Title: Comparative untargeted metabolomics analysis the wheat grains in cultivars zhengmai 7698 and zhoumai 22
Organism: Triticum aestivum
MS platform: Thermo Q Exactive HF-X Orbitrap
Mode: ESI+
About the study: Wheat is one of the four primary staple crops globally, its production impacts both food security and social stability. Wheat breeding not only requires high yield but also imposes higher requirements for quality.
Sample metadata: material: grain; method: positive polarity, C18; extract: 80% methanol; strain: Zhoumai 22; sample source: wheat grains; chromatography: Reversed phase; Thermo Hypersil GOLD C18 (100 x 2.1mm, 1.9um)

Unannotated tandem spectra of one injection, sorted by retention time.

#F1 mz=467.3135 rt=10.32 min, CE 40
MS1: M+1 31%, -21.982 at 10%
# High, over 50%
467.3109
# Low, up to 10%
435.3230; 51.9248; 51.9216; 215.1140; 262.9213; 64.9781; 421.3107; 215.1401; 347.2237

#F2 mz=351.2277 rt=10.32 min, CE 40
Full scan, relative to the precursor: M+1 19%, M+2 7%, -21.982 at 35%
# High, over 50%
351.2265
# Mid, 10 to 50%
319.1949; 337.2048
# Low, up to 10%
214.0675; 90.9772; 56.9656; 282.9041; 320.1966; 300.9547; 218.8682

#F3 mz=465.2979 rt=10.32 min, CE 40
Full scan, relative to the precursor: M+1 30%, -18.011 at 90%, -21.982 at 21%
# High, over 50%
465.3000
# Mid, 10 to 50%
447.2854
# Low, up to 10%
300.9501; 433.3089; 448.2851; 81.0705; 90.9770; 421.3041; 329.2407; 188.0441

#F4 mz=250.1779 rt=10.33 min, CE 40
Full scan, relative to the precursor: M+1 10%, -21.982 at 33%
# High, over 50%
250.1777
# Low, up to 10%
217.2361; 90.9769; 217.2710; 62.9823; 109.1178; 188.1893

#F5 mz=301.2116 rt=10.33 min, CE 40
# High, over 50%
301.2109
# Low, up to 10%
215.8353; 215.8620; 245.0793; 270.2789; 220.1701

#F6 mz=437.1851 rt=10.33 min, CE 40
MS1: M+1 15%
# High, over 50%
301.2115; 437.1916
# Mid, 10 to 50%
90.9771; 369.1992
# Low, up to 10%
302.2144; 158.9644

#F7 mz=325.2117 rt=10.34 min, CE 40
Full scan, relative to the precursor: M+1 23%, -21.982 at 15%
# High, over 50%
325.2108
# Low, up to 10%
217.0946; 311.1884; 293.1771; 311.2253; 56.9654; 64.9778; 300.9559; 216.0763; 223.0759

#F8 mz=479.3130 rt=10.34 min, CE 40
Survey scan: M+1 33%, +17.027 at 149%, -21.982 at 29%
# High, over 50%
479.3100
# Mid, 10 to 50%
447.3238
# Low, up to 10%
461.1987; 435.2568; 124.9367; 300.9510; 300.9868; 448.3243; 461.2956; 90.9767

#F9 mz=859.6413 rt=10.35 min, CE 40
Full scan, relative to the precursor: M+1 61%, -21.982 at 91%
# High, over 50%
859.6423
# Mid, 10 to 50%
300.9663
# Low, up to 10%
711.5588; 283.0189; 791.4836; 465.2831; 198.9754; 309.3604; 473.2815; 392.0011

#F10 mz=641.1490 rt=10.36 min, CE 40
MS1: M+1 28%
# High, over 50%
301.2115; 90.9771; 437.1858
# Mid, 10 to 50%
214.0806; 226.9513; 214.0542; 369.1991; 300.9739; 573.4151
# Low, up to 10%
158.9649

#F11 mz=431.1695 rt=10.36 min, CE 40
# High, over 50%
90.9771
# Mid, 10 to 50%
226.9517; 431.1699; 301.2116; 158.9641
# Low, up to 10%
215.1840

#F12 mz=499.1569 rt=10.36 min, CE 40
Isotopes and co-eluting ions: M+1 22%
# High, over 50%
90.9771; 431.1693
# Mid, 10 to 50%
226.9516; 499.1578; 301.2114; 158.9641
# Low, up to 10%
213.7849; 432.1732; 213.8109

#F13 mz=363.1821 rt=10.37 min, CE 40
# High, over 50%
90.9772; 158.9642
# Mid, 10 to 50%
317.1981; 226.9518; 363.1786; 335.2089
# Low, up to 10%
299.1878; 60.9584; 215.1043; 331.2133

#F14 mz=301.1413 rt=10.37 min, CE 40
# High, over 50%
301.2114
# Low, up to 10%
301.1424; 301.0814; 300.9456; 301.2918; 300.9893

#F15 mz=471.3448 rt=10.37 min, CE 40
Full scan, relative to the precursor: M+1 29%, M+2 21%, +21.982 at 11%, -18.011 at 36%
# High, over 50%
471.3458
# Low, up to 10%
300.9464; 300.9889; 62.9825; 142.9388; 403.1725; 343.1252

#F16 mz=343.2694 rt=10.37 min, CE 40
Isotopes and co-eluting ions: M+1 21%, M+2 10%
# High, over 50%
333.2487; 315.2384
# Mid, 10 to 50%
334.2506
# Low, up to 10%
329.1790; 316.2412; 279.2176; 77.0092; 300.9794; 297.2276; 58.9986

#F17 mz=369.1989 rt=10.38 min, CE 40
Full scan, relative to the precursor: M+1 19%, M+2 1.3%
# High, over 50%
301.2114
# Mid, 10 to 50%
90.9771
# Low, up to 10%
302.2148

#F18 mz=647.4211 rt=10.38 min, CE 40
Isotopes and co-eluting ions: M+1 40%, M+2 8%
# High, over 50%
301.2113
# Mid, 10 to 50%
579.4337
# Low, up to 10%
369.1996; 90.9771; 302.2151; 214.9562; 580.4354

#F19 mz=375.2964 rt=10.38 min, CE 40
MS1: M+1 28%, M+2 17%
# High, over 50%
333.2486; 315.2381
# Mid, 10 to 50%
334.2510; 297.2277; 316.2405; 347.2642
# Low, up to 10%
279.2172; 329.2533; 329.1795; 77.0090

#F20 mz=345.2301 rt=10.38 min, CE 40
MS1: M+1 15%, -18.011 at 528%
# High, over 50%
313.2052; 335.2484
# Mid, 10 to 50%
300.9630; 331.2176; 317.2382; 56.9655; 174.9914; 62.9825; 295.1978; 314.2097

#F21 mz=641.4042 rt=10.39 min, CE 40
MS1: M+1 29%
# High, over 50%
641.4031; 301.2114
# Mid, 10 to 50%
90.9771; 437.1873; 573.4162
# Low, up to 10%
226.9527; 302.2146; 158.9646; 369.1988; 300.9385

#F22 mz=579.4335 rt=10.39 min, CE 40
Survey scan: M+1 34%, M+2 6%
# High, over 50%
301.2114
# Low, up to 10%
579.4354

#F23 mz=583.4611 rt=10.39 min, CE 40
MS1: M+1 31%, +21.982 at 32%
# High, over 50%
313.2048
# Mid, 10 to 50%
331.2155; 295.1945; 56.9656
# Low, up to 10%
327.2208; 551.4365; 345.2316

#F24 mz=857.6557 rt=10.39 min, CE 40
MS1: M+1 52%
# High, over 50%
301.2113
# Mid, 10 to 50%
579.4336; 857.6509

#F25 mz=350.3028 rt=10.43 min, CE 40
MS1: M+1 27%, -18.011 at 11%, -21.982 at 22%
# High, over 50%
350.3047
# Mid, 10 to 50%
319.1943
# Low, up to 10%
215.0900; 337.2050; 90.9772; 322.9157; 218.8682; 56.9657; 300.9835; 300.9437

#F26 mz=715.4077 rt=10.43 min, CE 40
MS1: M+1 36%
# High, over 50%
301.2113; 214.0844
# Mid, 10 to 50%
647.4232; 579.4331; 184.0729; 437.1922; 90.9771; 300.9493; 369.1987
# Low, up to 10%
302.2176

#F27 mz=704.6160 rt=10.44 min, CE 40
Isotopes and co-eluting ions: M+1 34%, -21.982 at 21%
# High, over 50%
704.6167
# Low, up to 10%
184.0741; 300.9624; 86.0969; 678.4927; 168.9715

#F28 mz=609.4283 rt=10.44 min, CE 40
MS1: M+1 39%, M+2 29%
# High, over 50%
609.4265
# Low, up to 10%
300.9690; 64.9780; 300.9152; 67.0545; 181.2327

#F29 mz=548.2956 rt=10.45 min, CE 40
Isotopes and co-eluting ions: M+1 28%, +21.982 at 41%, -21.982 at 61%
# High, over 50%
548.2941; 461.2632
# Mid, 10 to 50%
207.9984; 341.3053; 443.2534; 120.9661; 195.0029; 57.0706
# Low, up to 10%
71.0861; 104.1070

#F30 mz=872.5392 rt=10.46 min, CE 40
# High, over 50%
448.2905; 447.2869
# Mid, 10 to 50%
188.0447
# Low, up to 10%
804.5504; 146.9817

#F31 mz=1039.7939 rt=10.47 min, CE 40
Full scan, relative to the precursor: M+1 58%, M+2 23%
# High, over 50%
447.2883; 300.9500
# Mid, 10 to 50%
81.0702; 77.0378; 456.9709; 530.4898; 215.0402; 253.2185; 230.8474

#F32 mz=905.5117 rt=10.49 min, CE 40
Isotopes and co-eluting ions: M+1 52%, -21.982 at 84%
# High, over 50%
286.9906
# Mid, 10 to 50%
905.5124; 213.8440
# Low, up to 10%
268.9810; 124.9376; 213.8179; 304.9992; 300.9549; 461.2042; 463.2203

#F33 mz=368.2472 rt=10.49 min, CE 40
# High, over 50%
368.2473; 301.2115; 340.2523; 84.9602
# Mid, 10 to 50%
90.9772; 167.0704; 322.2411
# Low, up to 10%
56.9656; 358.2629; 341.2558

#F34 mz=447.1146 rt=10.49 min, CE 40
# High, over 50%
188.0446
# Mid, 10 to 50%
189.0527; 300.9466
# Low, up to 10%
243.1008; 300.9885

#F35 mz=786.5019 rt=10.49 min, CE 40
# High, over 50%
184.0732
# Mid, 10 to 50%
86.0969; 124.9999
# Low, up to 10%
786.4974; 60.0815; 167.9797

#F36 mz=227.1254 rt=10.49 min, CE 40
# High, over 50%
90.9770
# Mid, 10 to 50%
158.9641
# Low, up to 10%
227.1224

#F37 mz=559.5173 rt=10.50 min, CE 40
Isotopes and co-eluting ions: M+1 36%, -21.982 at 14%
# High, over 50%
559.5168
# Low, up to 10%
213.3965; 62.1658; 62.1700; 300.9691

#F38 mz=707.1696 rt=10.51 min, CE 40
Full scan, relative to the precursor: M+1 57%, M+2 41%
# High, over 50%
707.1695
# Low, up to 10%
300.9726; 184.0740; 442.0408; 200.0982; 585.9427; 422.7842; 132.8788; 277.1516

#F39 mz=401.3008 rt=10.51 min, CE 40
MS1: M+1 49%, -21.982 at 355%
# High, over 50%
401.3008; 369.2507
# Mid, 10 to 50%
341.2560; 84.9603
# Low, up to 10%
340.2532; 323.2451; 359.2650; 387.2603; 370.2509; 56.9658

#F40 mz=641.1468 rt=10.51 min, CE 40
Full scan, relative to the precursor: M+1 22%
# High, over 50%
437.1886; 301.2115; 90.9772
# Mid, 10 to 50%
300.9539; 226.9518; 158.9650; 369.1969; 611.4976; 301.0165; 50.9147

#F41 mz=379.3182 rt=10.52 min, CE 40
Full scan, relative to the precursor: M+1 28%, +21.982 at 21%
# High, over 50%
379.3181
# Low, up to 10%
214.9747; 300.9755; 215.0002; 106.9511; 90.9772; 300.9371; 95.0854; 174.9385; 311.1262

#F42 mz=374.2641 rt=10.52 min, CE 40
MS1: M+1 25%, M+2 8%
# High, over 50%
90.9771
# Low, up to 10%
306.2767; 333.2488; 123.0445; 81.0705; 315.2392

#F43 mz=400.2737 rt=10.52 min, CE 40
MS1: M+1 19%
# High, over 50%
368.2472; 340.2523; 84.9602
# Mid, 10 to 50%
322.2421; 369.2508
# Low, up to 10%
341.2559; 386.2578; 358.2628; 338.2367; 56.9656

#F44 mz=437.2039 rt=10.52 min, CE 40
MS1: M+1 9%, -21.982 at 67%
# High, over 50%
437.2023
# Mid, 10 to 50%
301.2115
# Low, up to 10%
90.9771; 124.9377; 369.1993; 405.2762; 307.2801; 302.2140; 300.9721; 180.9643

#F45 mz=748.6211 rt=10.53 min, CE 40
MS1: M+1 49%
# High, over 50%
306.2771; 465.3341
# Mid, 10 to 50%
300.9794; 146.9811; 625.5161; 300.9357; 405.2797; 711.1444; 184.0742
# Low, up to 10%
67.0549

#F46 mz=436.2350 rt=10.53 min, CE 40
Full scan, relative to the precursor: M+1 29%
# High, over 50%
306.2767; 301.2115; 124.9376
# Mid, 10 to 50%
90.9772; 214.2547; 369.1989
# Low, up to 10%
307.2802; 405.2742; 300.9617; 152.9472

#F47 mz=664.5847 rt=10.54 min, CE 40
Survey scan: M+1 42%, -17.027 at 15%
# High, over 50%
381.2977; 217.0256
# Mid, 10 to 50%
60.0454; 306.2793; 300.9714; 328.0836; 552.3377; 57.0706
# Low, up to 10%
440.2057; 496.2802

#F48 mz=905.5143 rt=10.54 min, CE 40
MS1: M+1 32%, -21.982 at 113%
# High, over 50%
286.9904
# Mid, 10 to 50%
905.5104
# Low, up to 10%
268.9793; 124.9378; 461.2035; 305.0003; 142.9481; 300.9643

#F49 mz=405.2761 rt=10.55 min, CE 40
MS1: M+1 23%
# High, over 50%
405.2767
# Mid, 10 to 50%
64.9781; 200.9523
# Low, up to 10%
300.9782; 88.9528; 90.9772; 373.2405; 345.2471; 296.8443

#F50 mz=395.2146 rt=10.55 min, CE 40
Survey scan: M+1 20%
# High, over 50%
327.2271
# Mid, 10 to 50%
328.2308
# Low, up to 10%
90.9771

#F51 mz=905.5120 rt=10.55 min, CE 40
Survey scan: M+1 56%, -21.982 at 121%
# High, over 50%
286.9902
# Mid, 10 to 50%
905.5118
# Low, up to 10%
124.9377; 461.2029; 268.9799; 300.9743; 304.9998; 463.2210

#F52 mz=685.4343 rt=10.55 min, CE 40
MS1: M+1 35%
# High, over 50%
685.4361
# Mid, 10 to 50%
214.9376
# Low, up to 10%
300.9597; 214.9626; 327.2267; 146.1702

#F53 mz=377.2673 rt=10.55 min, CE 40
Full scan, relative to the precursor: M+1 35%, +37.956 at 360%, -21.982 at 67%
# High, over 50%
377.2655
# Low, up to 10%
300.9438; 300.9878; 90.9768; 335.2467; 308.9734; 164.9305; 245.1577; 57.0707; 52.0608

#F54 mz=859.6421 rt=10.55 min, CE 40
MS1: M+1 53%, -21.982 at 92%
# High, over 50%
859.6443
# Mid, 10 to 50%
283.0189; 300.9812
# Low, up to 10%
710.2324; 300.9389; 465.2847; 165.2106; 493.8445; 62.9722; 584.5171

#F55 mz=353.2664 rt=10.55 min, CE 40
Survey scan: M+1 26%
# High, over 50%
339.2206; 321.2102
# Mid, 10 to 50%
353.2704; 56.9649; 340.2528
# Low, up to 10%
322.2102; 340.2194; 71.9518; 110.9757

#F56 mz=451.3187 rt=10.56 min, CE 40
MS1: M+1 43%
# High, over 50%
451.3162
# Low, up to 10%
300.9721; 90.9770; 191.0672; 302.8934; 98.0057; 80.9230; 62.0469; 213.1468; 64.9777

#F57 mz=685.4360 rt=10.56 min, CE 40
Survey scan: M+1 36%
# High, over 50%
685.4357
# Mid, 10 to 50%
213.7953
# Low, up to 10%
300.9781; 628.5444; 327.2255; 374.8755; 66.0267; 143.9530; 507.0841; 87.8624

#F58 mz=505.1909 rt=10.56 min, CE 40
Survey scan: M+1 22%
# High, over 50%
437.2042
# Low, up to 10%
438.2073; 124.9376; 215.1898

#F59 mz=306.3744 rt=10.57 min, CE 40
# High, over 50%
216.0064; 300.9611
# Mid, 10 to 50%
98.0686; 58.9088; 121.0070

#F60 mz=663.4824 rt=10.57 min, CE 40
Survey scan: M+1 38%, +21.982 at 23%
# High, over 50%
663.4759
# Low, up to 10%
327.0779; 351.2131; 57.0706; 300.9779; 439.2017; 551.3298; 607.3898; 383.1419; 495.2648

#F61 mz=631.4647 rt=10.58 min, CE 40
# High, over 50%
327.2271
# Low, up to 10%
328.2308

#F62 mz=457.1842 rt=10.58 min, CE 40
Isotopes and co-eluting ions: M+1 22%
# High, over 50%
90.9771; 457.1834
# Mid, 10 to 50%
327.2270; 389.1976
# Low, up to 10%
300.9571; 328.2318

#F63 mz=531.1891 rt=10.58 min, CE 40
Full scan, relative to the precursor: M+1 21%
# High, over 50%
327.2271
# Mid, 10 to 50%
463.2020; 90.9771; 395.2147
# Low, up to 10%
158.9639; 499.1760; 226.9522; 328.2298; 472.2868

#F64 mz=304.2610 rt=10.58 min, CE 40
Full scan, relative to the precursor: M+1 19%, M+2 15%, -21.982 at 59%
# High, over 50%
304.2609
# Low, up to 10%
215.2609; 215.2415; 300.9784; 300.9425; 216.0480; 216.0674

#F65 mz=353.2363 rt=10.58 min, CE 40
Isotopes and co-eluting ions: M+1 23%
# High, over 50%
339.2206; 321.2101
# Mid, 10 to 50%
56.9648
# Low, up to 10%
340.2228; 322.2138; 353.2314; 110.9756; 71.9517; 214.0883

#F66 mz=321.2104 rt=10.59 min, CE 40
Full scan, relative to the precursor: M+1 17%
# High, over 50%
321.2098
# Mid, 10 to 50%
56.9638; 56.9674
# Low, up to 10%
110.9730; 128.9834; 71.9505; 97.9655; 71.9556; 171.0336; 72.9582

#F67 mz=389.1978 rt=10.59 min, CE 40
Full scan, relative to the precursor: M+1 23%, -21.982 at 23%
# High, over 50%
389.1976
# Mid, 10 to 50%
213.9179
# Low, up to 10%
357.0679; 300.9460; 213.8930; 300.9847; 343.2140; 73.0471; 91.0574; 325.2046

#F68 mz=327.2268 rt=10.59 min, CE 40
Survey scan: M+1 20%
# High, over 50%
327.2270
# Low, up to 10%
300.9697

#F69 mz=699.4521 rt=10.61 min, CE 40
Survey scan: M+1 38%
# High, over 50%
327.2271
# Mid, 10 to 50%
631.4648
# Low, up to 10%
328.2303; 395.2146; 699.4517; 90.9772; 632.4683

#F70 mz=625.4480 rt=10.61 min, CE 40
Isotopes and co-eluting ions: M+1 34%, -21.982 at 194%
# High, over 50%
625.4472
# Low, up to 10%
300.9806; 300.9391; 124.9378; 324.7020; 122.1636; 125.9406

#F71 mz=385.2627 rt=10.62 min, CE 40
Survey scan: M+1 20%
# High, over 50%
339.2204; 321.2100
# Mid, 10 to 50%
80.9468; 56.9643; 353.2354
# Low, up to 10%
327.2266; 340.2241; 322.2132; 357.2329; 56.9679

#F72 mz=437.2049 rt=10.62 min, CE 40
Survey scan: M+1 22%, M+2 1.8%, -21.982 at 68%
# High, over 50%
437.2025
# Low, up to 10%
124.9377; 214.2348; 64.9781; 301.2113; 180.9639; 300.9552

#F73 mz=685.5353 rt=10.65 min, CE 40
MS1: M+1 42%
# High, over 50%
327.2272
# Mid, 10 to 50%
300.9722
# Low, up to 10%
328.2295; 381.2941

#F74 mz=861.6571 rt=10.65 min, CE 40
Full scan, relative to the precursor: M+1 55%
# High, over 50%
861.6576
# Low, up to 10%
300.9742; 465.2836; 283.0196; 300.9371; 203.0181

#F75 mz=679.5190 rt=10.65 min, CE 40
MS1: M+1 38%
# High, over 50%
341.2363; 679.5201
# Mid, 10 to 50%
339.2206; 323.2258; 321.2101; 56.9655; 359.2467; 397.2632
# Low, up to 10%
355.2523; 342.2392

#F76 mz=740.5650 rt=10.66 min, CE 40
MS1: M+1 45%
# High, over 50%
740.5643
# Low, up to 10%
437.2036; 216.8225; 382.3030; 486.3408; 184.0738; 381.2973; 300.9802; 460.6596; 135.0641

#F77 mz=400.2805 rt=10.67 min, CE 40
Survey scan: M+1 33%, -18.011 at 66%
# High, over 50%
90.9771; 332.2924
# Low, up to 10%
341.2551; 368.2455; 340.2518; 84.9601; 333.2963; 300.9720; 323.2426; 339.2197

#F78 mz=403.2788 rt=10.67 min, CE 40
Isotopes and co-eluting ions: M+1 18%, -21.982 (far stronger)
# High, over 50%
329.2424; 403.2750
# Mid, 10 to 50%
137.0185
# Low, up to 10%
104.9926; 330.2451; 216.1349; 216.1613; 62.9821; 300.9623

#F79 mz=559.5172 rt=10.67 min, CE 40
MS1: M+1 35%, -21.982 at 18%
# High, over 50%
559.5170
# Low, up to 10%
214.0830; 300.9724; 379.7941

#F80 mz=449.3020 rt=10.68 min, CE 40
# High, over 50%
381.2976; 90.9772
# Low, up to 10%
382.3007

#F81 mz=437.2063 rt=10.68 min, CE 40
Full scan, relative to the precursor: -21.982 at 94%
# High, over 50%
124.9376; 301.2113; 64.9781
# Mid, 10 to 50%
90.9771; 300.9439; 300.9876; 180.9638; 369.1990

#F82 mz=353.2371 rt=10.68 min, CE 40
# High, over 50%
339.2206; 321.2101
# Mid, 10 to 50%
56.9649; 340.2242
# Low, up to 10%
341.2370; 149.0123; 131.0016; 322.2134; 213.9331; 57.0700

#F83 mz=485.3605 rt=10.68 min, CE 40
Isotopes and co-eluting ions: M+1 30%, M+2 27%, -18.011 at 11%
# High, over 50%
485.3598
# Low, up to 10%
300.9623; 53.9268; 53.9301; 453.2943; 219.0634; 90.9772; 64.9779

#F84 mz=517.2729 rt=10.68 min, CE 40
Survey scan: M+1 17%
# High, over 50%
381.2976; 90.9772
# Mid, 10 to 50%
158.9643; 104.1075; 415.2297; 300.9564; 459.2461
# Low, up to 10%
88.9980; 382.3017; 226.9522

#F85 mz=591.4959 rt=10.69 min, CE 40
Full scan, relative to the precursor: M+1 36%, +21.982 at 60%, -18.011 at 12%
# High, over 50%
591.4973
# Low, up to 10%
310.3108; 282.2801; 313.2751; 300.9773; 81.0704; 57.0706; 335.2586; 95.0858; 86.0969

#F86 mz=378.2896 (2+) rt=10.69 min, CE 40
# High, over 50%
378.2890
# Mid, 10 to 50%
341.2364; 112.0284; 131.0017; 57.0707; 149.0123; 323.2258; 245.1587; 223.0491
# Low, up to 10%
71.0862

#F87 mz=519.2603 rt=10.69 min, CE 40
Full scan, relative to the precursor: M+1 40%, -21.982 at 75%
# High, over 50%
519.2609
# Low, up to 10%
104.1075; 460.2514; 300.9487; 503.2296; 299.0617; 281.2956; 378.2873; 184.0740; 251.1381

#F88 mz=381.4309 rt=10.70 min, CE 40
# High, over 50%
214.4060
# Mid, 10 to 50%
300.9547

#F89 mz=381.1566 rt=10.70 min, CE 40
# High, over 50%
213.6380
# Mid, 10 to 50%
300.9652; 213.6637

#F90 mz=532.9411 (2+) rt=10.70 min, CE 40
# High, over 50%
378.2891
# Mid, 10 to 50%
378.7912; 465.2504; 341.2365; 112.0285; 459.2006; 131.0017
# Low, up to 10%
323.2260; 223.0490; 149.0121

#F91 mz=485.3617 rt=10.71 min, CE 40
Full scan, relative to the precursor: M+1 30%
# High, over 50%
485.3607
# Low, up to 10%
214.0902; 53.9269; 219.0631; 330.2863; 53.9301; 329.7849; 300.9686; 453.3003; 175.1351

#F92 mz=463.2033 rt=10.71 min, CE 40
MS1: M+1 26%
# High, over 50%
327.2267
# Mid, 10 to 50%
90.9771; 395.2141
# Low, up to 10%
328.2302; 333.2951; 215.2638

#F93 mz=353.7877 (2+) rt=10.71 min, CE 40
# High, over 50%
353.7866
# Mid, 10 to 50%
339.2208; 149.0123; 131.0017; 341.2365; 321.2102; 366.2683; 57.0707; 56.9656; 220.6563

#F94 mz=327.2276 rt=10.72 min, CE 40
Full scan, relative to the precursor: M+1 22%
# High, over 50%
327.2269
# Low, up to 10%
313.2061

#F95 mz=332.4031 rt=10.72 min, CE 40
# High, over 50%
215.0199
# Mid, 10 to 50%
300.9808

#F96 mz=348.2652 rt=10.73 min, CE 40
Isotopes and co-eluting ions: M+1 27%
# High, over 50%
346.2416; 56.9657; 300.9537
# Mid, 10 to 50%
96.9836; 128.0020; 109.9914; 170.0496; 344.2259; 266.1426; 184.0651

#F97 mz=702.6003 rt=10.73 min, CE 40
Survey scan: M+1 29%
# High, over 50%
393.2979; 394.2624; 184.0737; 90.9772; 366.2695; 226.9511; 300.9613
# Mid, 10 to 50%
158.9638; 362.9258; 702.6057

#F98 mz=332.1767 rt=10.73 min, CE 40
# High, over 50%
300.9800
# Mid, 10 to 50%
300.9395

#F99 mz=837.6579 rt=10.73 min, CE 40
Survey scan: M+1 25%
# High, over 50%
837.6606
# Low, up to 10%
300.9750; 441.2845; 215.9490; 215.9286; 93.0691; 215.9681; 184.0743; 709.6132; 93.0759

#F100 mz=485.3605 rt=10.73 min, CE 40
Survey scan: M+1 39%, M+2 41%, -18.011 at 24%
# High, over 50%
485.3608
# Low, up to 10%
330.2866; 329.7861; 219.0624; 53.9268; 53.9301; 184.1404; 175.1350; 90.9771; 193.1454
